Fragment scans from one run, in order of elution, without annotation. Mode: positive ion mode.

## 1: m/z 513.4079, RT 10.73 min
peakList = {102.090: 5, 126.981: 6, 149.060: 5, 166.096: 6, 172.030: 6, 179.069: 8, 195.126: 6, 200.857: 8, 201.094: 6, 230.248: 6, 256.260: 15, 272.928: 6, 283.320: 6, 286.188: 6, 302.142: 6, 331.004: 6, 333.185: 6, 336.796: 9, 343.221: 8, 469.368: 11, 500.839: 6, 513.409: 100}

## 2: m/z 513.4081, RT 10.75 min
peakList = {207.125: 4, 213.089: 4, 227.056: 5, 227.137: 4, 228.225: 4, 256.263: 7, 281.066: 4, 283.262: 13, 291.807: 4, 305.182: 4, 327.235: 5, 336.800: 4, 337.805: 7, 343.218: 6, 358.186: 4, 361.198: 4, 418.902: 4, 435.347: 4, 469.381: 9, 470.376: 8, 511.322: 4, 513.410: 100}

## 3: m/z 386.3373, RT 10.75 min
peakList = {72.942: 6, 84.040: 6, 87.101: 7, 93.064: 6, 114.090: 6, 141.123: 6, 159.118: 7, 161.130: 6, 170.993: 6, 194.962: 7, 204.064: 6, 245.189: 7, 283.092: 7, 327.239: 7, 328.121: 7, 342.166: 7, 343.248: 7, 349.173: 6, 357.297: 7, 370.305: 6, 371.316: 10, 386.339: 100}

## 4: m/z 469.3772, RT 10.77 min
peakList = {104.972: 4, 119.976: 4, 121.106: 4, 169.032: 4, 185.042: 4, 189.087: 4, 195.037: 4, 195.093: 4, 207.114: 4, 213.116: 4, 214.036: 5, 227.041: 5, 229.031: 4, 239.173: 5, 259.076: 4, 281.116: 4, 284.211: 4, 287.169: 9, 333.152: 4, 368.793: 4, 424.216: 4, 469.381: 100}

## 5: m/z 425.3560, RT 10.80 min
peakList = {140.988: 7, 142.981: 10, 153.019: 12, 159.131: 8, 167.058: 7, 169.014: 8, 170.995: 18, 172.990: 10, 173.010: 12, 174.986: 14, 183.046: 10, 185.011: 9, 189.006: 13, 190.999: 9, 198.996: 7, 199.024: 9, 201.021: 8, 210.084: 7, 237.115: 7, 325.229: 7, 359.204: 10, 425.358: 100}

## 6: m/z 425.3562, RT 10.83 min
peakList = {115.964: 5, 128.946: 6, 130.999: 8, 140.904: 7, 160.987: 7, 161.057: 5, 169.034: 5, 170.992: 12, 174.987: 17, 176.984: 9, 185.008: 6, 189.002: 13, 193.054: 9, 200.992: 9, 201.022: 8, 231.069: 6, 250.132: 5, 267.065: 6, 341.192: 9, 379.199: 7, 381.148: 5, 425.357: 100}

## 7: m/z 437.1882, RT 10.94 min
peakList = {110.071: 13, 158.993: 12, 172.990: 17, 177.043: 10, 185.058: 9, 187.032: 12, 195.112: 10, 200.074: 14, 203.060: 10, 214.266: 11, 220.060: 13, 233.140: 10, 235.105: 10, 285.089: 10, 309.131: 11, 323.188: 9, 329.256: 10, 331.174: 19, 338.371: 10, 409.432: 10, 435.195: 10, 437.189: 100}

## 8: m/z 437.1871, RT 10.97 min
peakList = {116.972: 10, 144.972: 9, 149.025: 17, 167.076: 9, 170.999: 10, 190.898: 16, 193.013: 9, 198.069: 10, 201.042: 9, 214.252: 8, 227.970: 13, 233.037: 8, 238.979: 9, 265.106: 8, 311.142: 8, 313.164: 8, 327.228: 9, 337.096: 8, 377.262: 9, 398.311: 8, 435.321: 12, 437.187: 100}

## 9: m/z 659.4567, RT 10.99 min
peakList = {134.978: 5, 134.999: 3, 147.081: 3, 168.035: 3, 214.087: 3, 247.197: 4, 250.191: 3, 275.082: 3, 301.074: 3, 344.224: 3, 353.248: 3, 359.190: 3, 364.184: 3, 381.283: 3, 415.118: 4, 419.245: 4, 427.188: 3, 429.233: 3, 491.271: 8, 546.467: 3, 657.455: 3, 659.457: 100}

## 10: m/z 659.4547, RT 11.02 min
peakList = {136.981: 4, 189.013: 4, 247.206: 6, 255.066: 4, 264.146: 4, 281.118: 4, 321.238: 6, 343.219: 6, 353.270: 4, 363.187: 4, 365.190: 4, 366.699: 4, 367.206: 4, 373.231: 5, 400.273: 4, 421.272: 5, 427.151: 5, 523.312: 5, 545.452: 4, 575.952: 4, 657.437: 5, 659.456: 100}

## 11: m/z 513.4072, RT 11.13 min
peakList = {81.071: 5, 236.163: 5, 251.996: 4, 256.260: 7, 273.157: 4, 274.266: 5, 284.262: 4, 299.192: 6, 301.153: 5, 318.785: 7, 327.220: 5, 329.197: 4, 335.084: 5, 344.212: 4, 348.251: 4, 363.793: 4, 373.229: 6, 379.817: 4, 446.245: 4, 469.361: 5, 511.394: 5, 513.407: 100}

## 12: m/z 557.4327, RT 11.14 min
peakList = {133.966: 6, 147.112: 6, 150.114: 11, 158.967: 10, 198.850: 7, 211.146: 5, 221.125: 6, 241.036: 8, 275.112: 7, 296.179: 7, 327.223: 9, 330.238: 10, 333.009: 6, 341.235: 6, 350.834: 5, 371.243: 6, 390.184: 6, 393.225: 8, 395.229: 6, 399.278: 6, 513.392: 6, 557.430: 100}

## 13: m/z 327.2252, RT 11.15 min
peakList = {98.959: 5, 116.969: 6, 119.958: 4, 145.015: 5, 158.961: 6, 170.993: 4, 194.863: 7, 199.001: 4, 202.865: 6, 210.879: 6, 215.885: 6, 220.868: 6, 228.895: 6, 230.860: 7, 233.899: 9, 234.899: 4, 235.891: 5, 243.883: 11, 255.212: 4, 261.890: 7, 325.208: 15, 327.226: 100}

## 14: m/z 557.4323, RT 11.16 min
peakList = {145.031: 7, 174.045: 8, 184.893: 8, 188.066: 7, 189.010: 7, 192.944: 7, 232.091: 7, 233.067: 7, 255.057: 10, 269.209: 7, 281.148: 8, 295.113: 7, 327.232: 9, 333.191: 10, 353.259: 8, 374.236: 7, 411.102: 7, 442.232: 9, 443.294: 7, 469.389: 7, 555.522: 8, 557.432: 100}

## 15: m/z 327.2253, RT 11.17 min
peakList = {115.962: 6, 117.957: 7, 174.996: 8, 192.872: 12, 210.881: 6, 215.887: 7, 217.879: 5, 218.884: 9, 219.882: 8, 220.869: 7, 224.862: 5, 230.861: 8, 238.879: 6, 240.868: 8, 243.882: 9, 244.884: 8, 245.024: 6, 245.878: 13, 261.890: 8, 263.892: 6, 325.210: 9, 327.225: 100}

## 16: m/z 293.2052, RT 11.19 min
peakList = {69.059: 10, 76.937: 12, 90.980: 9, 99.950: 11, 101.064: 15, 115.962: 100, 116.968: 19, 117.958: 84, 118.968: 10, 127.966: 10, 131.056: 9, 133.974: 20, 135.972: 12, 183.000: 10, 211.945: 14, 229.958: 16, 231.954: 12, 247.213: 12, 249.960: 9, 264.097: 14, 278.133: 11, 291.256: 16}

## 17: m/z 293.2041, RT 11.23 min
peakList = {97.951: 6, 98.961: 6, 110.959: 6, 115.962: 100, 116.960: 6, 117.958: 61, 119.954: 11, 133.970: 22, 135.967: 6, 158.959: 7, 164.123: 6, 177.118: 6, 185.975: 6, 201.129: 8, 203.098: 5, 211.942: 7, 213.937: 11, 229.950: 11, 245.223: 7, 248.060: 6, 249.223: 6, 254.130: 6}

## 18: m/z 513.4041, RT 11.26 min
peakList = {101.086: 6, 131.981: 6, 141.063: 6, 177.047: 6, 184.884: 6, 199.015: 6, 213.012: 6, 229.006: 5, 241.035: 6, 255.046: 6, 256.258: 23, 277.136: 6, 283.255: 12, 285.124: 6, 287.111: 6, 309.805: 6, 343.225: 8, 376.110: 7, 487.500: 5, 491.149: 6, 493.840: 6, 513.403: 100}

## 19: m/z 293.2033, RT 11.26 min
peakList = {85.028: 7, 107.083: 8, 107.968: 7, 108.073: 7, 109.059: 7, 115.962: 100, 117.957: 94, 117.993: 9, 118.962: 7, 119.956: 11, 147.114: 9, 147.956: 7, 165.967: 10, 177.982: 8, 187.145: 7, 226.863: 9, 231.943: 10, 247.958: 8, 254.282: 9, 265.102: 7, 267.223: 8, 275.196: 7}

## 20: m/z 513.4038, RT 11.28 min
peakList = {169.149: 5, 198.040: 4, 198.104: 4, 219.985: 5, 220.997: 5, 256.259: 15, 261.775: 5, 274.293: 4, 283.256: 8, 292.913: 5, 312.344: 5, 325.129: 4, 336.795: 4, 343.212: 8, 349.219: 5, 369.161: 5, 374.242: 4, 406.334: 5, 429.214: 4, 453.245: 5, 511.358: 6, 513.403: 100}

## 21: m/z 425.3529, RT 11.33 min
peakList = {116.970: 9, 126.965: 8, 146.991: 10, 155.012: 8, 156.981: 6, 167.031: 10, 170.989: 7, 174.986: 13, 176.982: 10, 183.045: 7, 189.007: 8, 195.062: 7, 198.995: 7, 199.023: 8, 210.063: 8, 295.113: 6, 309.288: 6, 313.201: 6, 341.183: 9, 343.191: 6, 359.204: 6, 425.351: 100}

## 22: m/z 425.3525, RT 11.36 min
peakList = {109.103: 9, 116.980: 9, 151.004: 7, 154.999: 9, 156.975: 10, 158.991: 16, 159.970: 6, 167.036: 6, 174.987: 12, 181.051: 16, 186.999: 11, 189.003: 12, 199.025: 9, 215.065: 9, 227.063: 6, 265.147: 7, 280.161: 8, 335.133: 10, 341.195: 9, 377.260: 8, 423.323: 8, 425.351: 100}

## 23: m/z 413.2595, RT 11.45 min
peakList = {119.086: 77, 126.978: 63, 135.086: 69, 140.069: 58, 168.984: 65, 172.130: 61, 173.076: 64, 175.095: 64, 176.986: 58, 178.993: 60, 217.005: 61, 230.153: 60, 247.088: 58, 264.228: 57, 280.118: 60, 281.191: 59, 323.190: 60, 327.226: 100, 367.334: 71, 369.124: 64, 399.341: 72, 410.465: 73}

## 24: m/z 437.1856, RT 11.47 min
peakList = {116.064: 8, 128.961: 8, 136.969: 8, 149.019: 13, 168.989: 10, 170.992: 12, 171.992: 8, 174.990: 9, 187.019: 9, 189.009: 8, 195.069: 9, 213.034: 10, 215.038: 7, 217.031: 12, 268.067: 8, 269.110: 8, 355.098: 9, 365.260: 9, 371.145: 8, 373.112: 8, 373.185: 8, 437.184: 100}

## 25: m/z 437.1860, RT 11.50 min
peakList = {95.088: 9, 112.008: 9, 147.012: 9, 149.010: 9, 156.975: 8, 158.969: 9, 158.996: 10, 167.010: 8, 170.995: 11, 174.986: 11, 179.005: 10, 195.063: 13, 241.130: 9, 243.060: 9, 273.099: 10, 303.122: 9, 304.136: 9, 309.130: 9, 313.161: 9, 327.223: 17, 393.211: 9, 437.186: 100}

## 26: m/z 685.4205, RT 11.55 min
peakList = {133.087: 13, 161.129: 14, 183.214: 15, 264.092: 15, 285.180: 14, 303.179: 14, 325.215: 14, 327.225: 14, 335.169: 15, 343.164: 13, 343.213: 24, 351.244: 14, 366.001: 15, 459.222: 15, 547.170: 14, 571.452: 18, 589.455: 14, 638.517: 14, 641.302: 14, 683.367: 17, 683.534: 17, 685.421: 100}

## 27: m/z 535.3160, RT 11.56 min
peakList = {88.079: 12, 143.100: 10, 189.069: 10, 200.954: 13, 203.072: 10, 203.186: 10, 208.881: 11, 216.788: 10, 218.098: 10, 283.250: 10, 325.205: 16, 343.213: 15, 363.783: 14, 368.225: 11, 370.200: 11, 408.772: 11, 431.333: 10, 433.147: 11, 449.229: 11, 471.792: 17, 533.327: 12, 535.313: 100}

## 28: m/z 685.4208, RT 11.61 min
peakList = {148.997: 2, 176.063: 2, 204.056: 2, 277.091: 2, 283.263: 2, 298.236: 1, 315.209: 2, 351.185: 2, 371.167: 1, 382.997: 2, 389.314: 1, 415.155: 2, 415.191: 1, 418.995: 1, 489.347: 1, 527.381: 1, 536.946: 2, 549.236: 2, 571.448: 2, 638.827: 1, 675.977: 2, 685.421: 100}

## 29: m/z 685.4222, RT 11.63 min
peakList = {322.978: 1, 323.153: 1, 343.216: 1, 373.225: 1, 428.011: 1, 553.332: 1, 557.366: 1, 585.494: 1, 669.646: 1, 677.803: 1, 683.323: 1, 685.422: 100}

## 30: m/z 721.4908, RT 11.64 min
peakList = {158.956: 11, 273.148: 15, 305.242: 12, 327.221: 11, 373.222: 24, 438.399: 11, 440.200: 12, 495.254: 45, 496.262: 19, 551.317: 50, 552.317: 25, 553.330: 12, 607.380: 59, 608.393: 24, 610.737: 11, 659.086: 11, 663.443: 34, 664.430: 16, 665.439: 16, 685.306: 14, 685.419: 100, 719.568: 13}

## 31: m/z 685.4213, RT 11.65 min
peakList = {349.128: 1, 441.224: 1, 553.316: 1, 666.457: 1, 685.421: 100}

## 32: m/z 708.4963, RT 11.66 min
peakList = {383.132: 4, 439.193: 21, 440.192: 5, 495.254: 64, 496.257: 25, 497.257: 5, 551.316: 91, 552.320: 41, 553.325: 5, 607.378: 99, 608.380: 29, 609.387: 9, 663.438: 100, 664.442: 44, 665.446: 14, 688.455: 5, 708.498: 4}

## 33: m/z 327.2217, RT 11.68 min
peakList = {103.073: 4, 115.961: 6, 116.971: 7, 126.973: 5, 149.023: 4, 192.868: 11, 194.870: 6, 210.880: 7, 215.885: 7, 216.885: 5, 217.880: 9, 220.863: 11, 230.886: 6, 233.895: 18, 236.893: 4, 238.875: 8, 243.875: 5, 245.879: 11, 246.876: 5, 253.902: 6, 325.205: 7, 327.221: 100}

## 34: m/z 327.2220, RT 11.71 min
peakList = {116.968: 7, 117.957: 8, 118.966: 7, 126.965: 6, 156.974: 8, 192.867: 7, 202.861: 7, 215.883: 31, 217.879: 7, 220.860: 7, 230.886: 10, 233.893: 21, 234.891: 7, 235.887: 9, 238.872: 12, 240.866: 6, 243.879: 11, 245.873: 6, 251.905: 8, 285.182: 6, 325.203: 20, 327.221: 100}

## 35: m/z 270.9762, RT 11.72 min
peakList = {100.963: 11, 102.125: 10, 115.960: 100, 116.964: 11, 117.958: 56, 118.966: 11, 119.950: 22, 121.100: 12, 126.964: 17, 133.097: 15, 133.973: 26, 137.133: 11, 139.997: 10, 145.099: 11, 145.960: 11, 158.072: 10, 184.199: 11, 186.216: 32, 200.097: 15, 203.136: 10, 229.947: 10, 249.959: 12}

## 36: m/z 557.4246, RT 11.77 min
peakList = {131.005: 7, 141.103: 8, 158.185: 6, 161.075: 8, 210.011: 8, 251.127: 9, 253.084: 8, 255.054: 6, 279.180: 7, 283.049: 6, 292.232: 7, 346.056: 8, 349.255: 7, 373.224: 6, 413.274: 7, 421.246: 8, 429.138: 8, 445.133: 6, 471.333: 9, 487.159: 8, 532.111: 7, 557.425: 100}

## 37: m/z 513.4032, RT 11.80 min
peakList = {103.013: 6, 190.877: 5, 205.040: 4, 206.977: 4, 256.259: 11, 278.194: 4, 283.258: 6, 284.000: 4, 289.097: 4, 299.150: 5, 318.792: 4, 319.160: 4, 325.221: 4, 328.225: 4, 343.209: 8, 344.219: 5, 365.160: 6, 424.134: 4, 473.291: 4, 474.433: 4, 511.404: 5, 513.403: 100}

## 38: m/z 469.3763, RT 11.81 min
peakList = {145.009: 4, 150.971: 4, 157.012: 4, 170.991: 4, 185.007: 9, 186.981: 5, 189.006: 8, 190.995: 4, 197.061: 4, 199.029: 12, 213.075: 5, 227.050: 4, 250.176: 4, 266.078: 5, 269.109: 4, 343.211: 6, 390.974: 4, 396.092: 4, 467.294: 5, 467.363: 4, 467.528: 5, 469.377: 100}

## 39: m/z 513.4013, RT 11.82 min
peakList = {88.073: 8, 90.977: 5, 126.052: 5, 165.009: 5, 245.897: 5, 255.053: 5, 256.254: 13, 279.100: 6, 283.084: 5, 283.257: 12, 284.294: 5, 309.811: 5, 315.192: 5, 317.808: 5, 320.257: 6, 343.216: 10, 344.220: 7, 349.202: 5, 367.214: 5, 412.320: 5, 443.248: 5, 513.399: 100}

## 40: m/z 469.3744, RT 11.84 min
peakList = {127.149: 5, 135.041: 5, 157.011: 5, 176.985: 4, 185.008: 7, 186.008: 5, 189.000: 5, 192.998: 5, 195.065: 4, 199.025: 4, 205.048: 4, 210.116: 5, 225.041: 4, 227.145: 4, 228.039: 4, 230.121: 4, 269.072: 4, 304.106: 5, 341.169: 4, 342.157: 4, 406.323: 5, 469.375: 100}

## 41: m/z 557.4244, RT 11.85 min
peakList = {210.985: 6, 231.090: 5, 269.160: 5, 285.038: 5, 290.057: 5, 299.063: 6, 327.209: 5, 343.215: 8, 361.147: 5, 366.729: 6, 371.066: 5, 373.230: 13, 392.227: 7, 415.238: 5, 417.055: 5, 419.234: 5, 421.242: 6, 530.300: 6, 554.875: 7, 555.254: 5, 555.690: 5, 557.426: 100}

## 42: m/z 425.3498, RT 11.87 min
peakList = {115.966: 6, 124.091: 6, 156.975: 8, 158.995: 6, 163.009: 9, 169.028: 7, 170.992: 14, 171.996: 6, 174.986: 10, 176.986: 9, 178.979: 6, 185.005: 6, 187.001: 9, 190.893: 7, 199.021: 9, 209.088: 7, 214.933: 6, 255.086: 8, 361.212: 6, 363.944: 6, 392.172: 6, 425.349: 100}

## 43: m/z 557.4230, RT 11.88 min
peakList = {112.057: 5, 145.099: 5, 158.960: 8, 223.098: 5, 227.023: 5, 239.065: 7, 255.054: 5, 268.932: 5, 278.200: 6, 287.129: 6, 288.154: 8, 299.276: 6, 351.232: 6, 353.027: 6, 354.986: 6, 357.124: 6, 372.220: 5, 373.233: 5, 413.255: 5, 420.183: 6, 555.456: 5, 557.427: 100}

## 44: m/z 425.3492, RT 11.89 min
peakList = {116.971: 9, 118.988: 9, 130.997: 18, 144.995: 11, 152.991: 13, 160.987: 9, 167.011: 10, 167.031: 12, 172.985: 9, 174.987: 20, 176.980: 10, 184.987: 9, 185.012: 9, 189.002: 18, 191.002: 9, 198.999: 10, 199.020: 11, 225.034: 10, 297.128: 9, 315.146: 10, 341.200: 12, 425.350: 100}

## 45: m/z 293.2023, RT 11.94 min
peakList = {98.092: 10, 115.962: 100, 116.967: 15, 117.957: 82, 125.954: 13, 126.968: 12, 133.931: 7, 133.970: 11, 135.966: 10, 142.082: 7, 173.852: 7, 186.098: 7, 187.966: 7, 203.117: 7, 211.941: 12, 217.054: 7, 220.175: 7, 229.952: 20, 231.953: 9, 252.881: 8, 291.264: 15, 293.199: 9}

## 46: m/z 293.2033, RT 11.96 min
peakList = {76.932: 7, 98.960: 7, 115.903: 7, 115.962: 100, 116.969: 23, 117.957: 71, 118.966: 16, 119.953: 14, 121.954: 8, 125.958: 7, 130.996: 7, 133.973: 18, 145.958: 7, 158.965: 8, 159.116: 7, 208.860: 6, 209.872: 7, 211.943: 26, 229.953: 26, 231.944: 11, 247.963: 11, 291.270: 6}

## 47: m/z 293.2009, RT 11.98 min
peakList = {104.942: 6, 115.962: 100, 117.957: 73, 119.954: 21, 125.958: 5, 126.968: 6, 127.960: 5, 133.971: 14, 137.958: 6, 151.120: 7, 151.935: 5, 158.960: 7, 160.972: 5, 168.007: 5, 175.997: 5, 185.971: 5, 211.940: 13, 229.956: 15, 231.944: 8, 247.985: 6, 273.108: 7, 291.256: 10}

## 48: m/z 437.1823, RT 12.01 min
peakList = {82.947: 17, 115.960: 13, 116.966: 14, 138.999: 12, 155.004: 12, 158.991: 13, 164.106: 14, 170.986: 18, 171.022: 13, 185.005: 17, 186.983: 14, 201.034: 15, 256.080: 13, 303.112: 33, 325.203: 13, 327.215: 18, 366.923: 13, 371.198: 12, 375.201: 12, 435.221: 13, 435.311: 14, 437.183: 100}

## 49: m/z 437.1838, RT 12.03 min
peakList = {102.040: 6, 116.969: 7, 123.039: 7, 131.000: 6, 133.976: 7, 167.009: 7, 173.051: 6, 253.058: 7, 255.050: 6, 267.104: 8, 269.186: 7, 271.170: 6, 277.137: 7, 281.752: 6, 302.144: 7, 326.110: 7, 327.216: 8, 339.124: 6, 341.195: 7, 373.167: 6, 432.210: 6, 437.182: 100}

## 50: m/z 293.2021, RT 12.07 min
peakList = {89.935: 5, 92.944: 5, 97.954: 5, 115.962: 100, 116.965: 8, 117.957: 64, 119.955: 8, 126.970: 8, 133.971: 12, 135.964: 6, 137.093: 6, 160.100: 5, 165.162: 5, 200.114: 6, 211.939: 6, 213.938: 10, 229.950: 5, 248.105: 6, 249.957: 7, 254.958: 5, 255.025: 5, 291.155: 7}

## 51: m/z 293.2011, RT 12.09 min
peakList = {97.952: 7, 98.970: 7, 99.965: 7, 115.961: 100, 116.967: 18, 117.957: 88, 117.986: 7, 119.952: 17, 123.973: 8, 125.958: 7, 126.965: 6, 133.971: 10, 135.966: 7, 153.086: 6, 185.971: 6, 194.996: 6, 197.955: 6, 211.943: 16, 222.974: 9, 229.952: 20, 231.948: 6, 234.883: 6}

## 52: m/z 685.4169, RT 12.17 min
peakList = {109.101: 11, 150.948: 11, 158.962: 13, 174.990: 11, 206.973: 11, 211.027: 11, 283.077: 10, 298.148: 11, 315.171: 10, 327.219: 11, 329.152: 11, 349.185: 11, 357.194: 13, 365.195: 10, 373.224: 10, 374.238: 12, 437.168: 10, 463.184: 11, 469.274: 10, 526.132: 10, 683.379: 13, 685.416: 100}

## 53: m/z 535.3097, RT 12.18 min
peakList = {139.102: 9, 165.131: 9, 183.062: 10, 207.101: 9, 227.049: 9, 245.073: 10, 255.058: 12, 284.970: 9, 312.994: 9, 318.776: 21, 319.786: 13, 322.151: 10, 326.206: 12, 329.237: 14, 334.802: 11, 340.020: 12, 363.780: 10, 375.088: 10, 404.105: 9, 426.779: 10, 449.182: 10, 535.307: 100}

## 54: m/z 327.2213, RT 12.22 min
peakList = {115.962: 7, 116.969: 7, 117.957: 12, 192.869: 15, 202.865: 9, 212.873: 6, 215.883: 20, 217.879: 7, 220.865: 9, 222.861: 6, 228.890: 6, 230.856: 8, 232.852: 6, 233.893: 18, 235.889: 8, 237.880: 7, 240.868: 9, 243.882: 13, 253.898: 9, 261.887: 16, 325.205: 13, 327.222: 100}

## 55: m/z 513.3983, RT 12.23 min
peakList = {187.034: 4, 199.086: 4, 211.091: 4, 232.012: 5, 242.801: 5, 251.123: 5, 267.032: 4, 274.258: 4, 283.248: 11, 309.810: 5, 311.144: 4, 312.106: 6, 315.140: 4, 326.210: 6, 328.216: 5, 343.214: 20, 353.101: 4, 427.310: 5, 443.154: 4, 443.326: 4, 464.503: 4, 513.401: 100}

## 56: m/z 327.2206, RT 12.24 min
peakList = {115.961: 25, 116.968: 7, 117.956: 9, 158.957: 8, 192.867: 13, 203.819: 7, 204.849: 8, 210.877: 12, 211.877: 13, 212.872: 9, 215.884: 12, 217.879: 10, 220.861: 6, 222.856: 8, 233.897: 28, 235.892: 13, 240.864: 10, 243.881: 11, 261.891: 6, 263.880: 7, 325.204: 23, 327.221: 100}

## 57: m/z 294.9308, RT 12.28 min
peakList = {60.039: 6, 85.939: 7, 102.962: 7, 108.083: 8, 115.961: 100, 116.964: 9, 117.956: 67, 119.955: 25, 121.060: 7, 133.973: 10, 135.965: 11, 141.986: 6, 153.051: 5, 158.957: 14, 159.038: 5, 181.072: 7, 206.028: 5, 211.939: 13, 229.952: 6, 231.941: 9, 247.961: 13, 249.959: 6}

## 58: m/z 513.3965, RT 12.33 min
peakList = {109.062: 7, 143.006: 7, 151.004: 6, 174.990: 5, 185.008: 6, 190.897: 7, 197.048: 5, 231.089: 6, 233.073: 5, 256.257: 8, 275.045: 5, 291.130: 5, 299.191: 12, 303.221: 6, 311.280: 5, 317.101: 6, 344.904: 5, 347.245: 5, 355.180: 6, 410.233: 5, 414.795: 5, 513.398: 100}

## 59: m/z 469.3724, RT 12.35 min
peakList = {126.096: 6, 160.999: 6, 166.996: 6, 172.990: 7, 189.002: 6, 191.005: 6, 198.993: 7, 199.108: 6, 214.248: 6, 215.034: 6, 257.082: 6, 289.166: 6, 301.198: 6, 305.084: 6, 316.093: 6, 335.114: 6, 336.139: 6, 337.137: 6, 339.190: 7, 466.532: 7, 467.516: 6, 469.374: 100}

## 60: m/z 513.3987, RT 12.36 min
peakList = {116.144: 6, 148.957: 6, 164.042: 6, 183.000: 5, 195.039: 5, 197.040: 6, 205.076: 5, 212.138: 5, 238.110: 5, 256.261: 7, 258.263: 6, 283.258: 5, 284.252: 5, 294.992: 5, 300.184: 5, 328.223: 7, 345.175: 6, 347.064: 5, 381.309: 6, 403.221: 5, 509.883: 5, 513.398: 100}

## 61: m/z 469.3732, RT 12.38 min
peakList = {101.067: 4, 145.005: 4, 158.990: 5, 174.003: 5, 174.986: 6, 187.094: 5, 198.998: 4, 209.080: 5, 213.041: 5, 232.882: 4, 252.015: 4, 288.126: 4, 295.115: 5, 301.209: 7, 329.203: 6, 336.799: 4, 358.191: 5, 359.200: 4, 361.135: 4, 467.257: 6, 467.523: 5, 469.373: 100}

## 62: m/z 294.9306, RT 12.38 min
peakList = {76.932: 7, 78.929: 6, 107.080: 7, 109.064: 8, 115.961: 99, 117.914: 7, 117.956: 100, 118.958: 8, 119.953: 20, 121.951: 8, 125.955: 9, 133.972: 13, 135.964: 10, 144.970: 7, 211.938: 15, 211.963: 7, 213.930: 7, 214.079: 7, 229.952: 19, 230.953: 10, 231.945: 23, 249.953: 7}

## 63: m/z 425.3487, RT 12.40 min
peakList = {104.995: 9, 130.996: 11, 141.996: 10, 144.994: 8, 150.980: 11, 153.016: 15, 154.991: 8, 157.011: 8, 158.987: 11, 165.021: 9, 170.989: 17, 174.986: 20, 187.001: 13, 188.998: 24, 199.018: 8, 202.213: 8, 203.023: 9, 217.026: 7, 337.158: 12, 341.184: 16, 344.189: 8, 425.348: 100}

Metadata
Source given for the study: environmental samples
MS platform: maXis
Preparation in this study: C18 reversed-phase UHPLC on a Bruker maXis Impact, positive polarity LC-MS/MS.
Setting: cave
Material: bacterial isolate
Project: Cave Bacteria Metabolic Profiling
Tags: Cave Bacteria
